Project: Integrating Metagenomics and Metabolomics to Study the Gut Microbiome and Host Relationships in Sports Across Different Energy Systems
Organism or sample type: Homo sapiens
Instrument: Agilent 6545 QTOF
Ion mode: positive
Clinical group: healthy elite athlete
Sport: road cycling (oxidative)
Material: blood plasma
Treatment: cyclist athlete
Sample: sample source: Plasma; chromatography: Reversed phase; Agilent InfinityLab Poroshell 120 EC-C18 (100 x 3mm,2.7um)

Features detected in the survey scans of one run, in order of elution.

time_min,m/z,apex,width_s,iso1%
13.21,608.324,2.4e3,7,-
13.21,863.975,1.9e3,4,-
13.21,811.368,1.3e3,5,-
13.23,1085.692,9.6e3,5,61
13.23,626.297,8.4e3,7,42
13.23,798.037,7.7e3,5,71
13.23,1072.709,6.1e3,6,-
13.23,812.513,6.0e3,5,113
13.23,1070.218,5.6e3,4,34
13.23,258.110,5.4e3,6,-
13.23,543.345,4.6e3,6,76
13.23,314.030,4.5e3,7,-
13.23,535.357,4.3e3,4,87
13.23,606.287,4.2e3,8,47
13.23,627.473,3.9e3,4,-
13.23,808.034,3.7e3,5,98
13.23,825.004,3.6e3,4,80
13.23,805.026,3.4e3,4,-
13.23,945.121,1.8e3,4,-
13.23,568.338,1.8e3,9,-
13.23,943.114,1.8e3,5,97
13.23,316.025,1.7e3,6,-
13.23,824.003,1.5e3,4,-
13.23,843.487,1.5e3,5,121
13.25,623.291,8.6e3,7,42
13.25,550.388,6.4e3,6,38
13.25,487.280,6.2e3,7,30
13.25,641.451,3.8e3,5,46
13.25,592.348,2.7e3,7,49
13.25,891.354,2.1e3,7,48
13.25,942.113,1.5e3,5,-
13.26,556.442,4.7e3,12,-
13.26,681.429,2.3e3,8,-
13.26,682.433,1.7e3,9,-
13.26,616.269,1.5e3,8,-
13.26,833.349,1.5e3,8,-
13.26,691.276,1.4e3,9,-
13.26,927.140,1.3e3,5,83
13.26,669.432,1.3e3,5,-
13.28,646.279,9.5e3,10,43
13.28,662.253,2.6e3,7,-
13.28,549.364,1.8e3,7,-
13.28,683.440,1.7e3,7,-
13.28,522.357,1.3e3,15,-
13.30,820.526,5.1e3,50,-
13.31,810.655,2.6e3,12,-
13.31,177.113,1.8e3,16,-
13.31,680.427,1.6e3,10,-
13.31,885.489,1.3e3,7,-
13.33,600.468,5.5e3,7,37
13.33,349.296,1.8e3,23,-
13.33,886.499,1.6e3,7,-
13.34,644.496,3.8e3,10,42
13.34,486.380,3.4e3,5,-
13.34,281.051,3.1e3,4,-
13.34,165.055,1.7e3,19,-
13.34,485.326,1.6e3,7,-
13.34,352.323,1.3e3,8,-
13.36,346.009,1.7e3,49,-
13.36,773.622,1.4e3,25,63
13.38,285.243,3.2e3,4,-
13.38,688.521,3.0e3,6,47
13.38,421.331,2.8e3,6,-
13.38,461.325,2.5e3,4,-
13.38,678.509,1.9e3,9,-
13.38,150.027,1.7e3,7,-
13.39,771.637,1.7e3,7,-
13.39,227.201,1.5e3,19,-
13.39,591.456,1.3e3,13,-
13.39,431.393,1.3e3,40,-
13.41,336.326,8.2e3,5,-
13.41,529.351,5.7e3,4,-
13.41,376.320,4.2e3,5,-
13.41,746.569,2.8e3,29,-
13.41,249.185,2.2e3,6,-
13.41,431.353,2.0e3,13,-
13.41,62.929,1.5e3,23,-
13.43,468.442,4.2e3,6,37
13.44,776.573,2.9e3,7,-
13.44,73.945,1.8e3,18,-
13.46,341.306,1.9e3,5,-
13.46,485.354,1.8e3,37,-
13.46,419.316,1.5e3,48,-
13.48,583.326,3.8e3,8,42
13.48,261.222,2.7e3,5,-
13.48,592.470,2.1e3,40,-
13.49,219.175,3.7e3,4,-
13.49,503.334,3.6e3,8,-
13.49,311.201,2.7e3,6,-
13.49,463.342,2.4e3,15,-
13.49,736.521,1.4e3,16,-
13.49,907.494,1.4e3,29,-
13.49,337.167,1.3e3,10,-
13.51,572.369,5.1e3,5,27
13.51,157.123,4.5e3,4,-
13.51,95.086,3.1e3,10,-
13.51,97.101,2.9e3,6,-
13.51,167.107,2.6e3,11,-
13.51,281.052,2.5e3,4,-
13.51,55.055,2.4e3,8,-
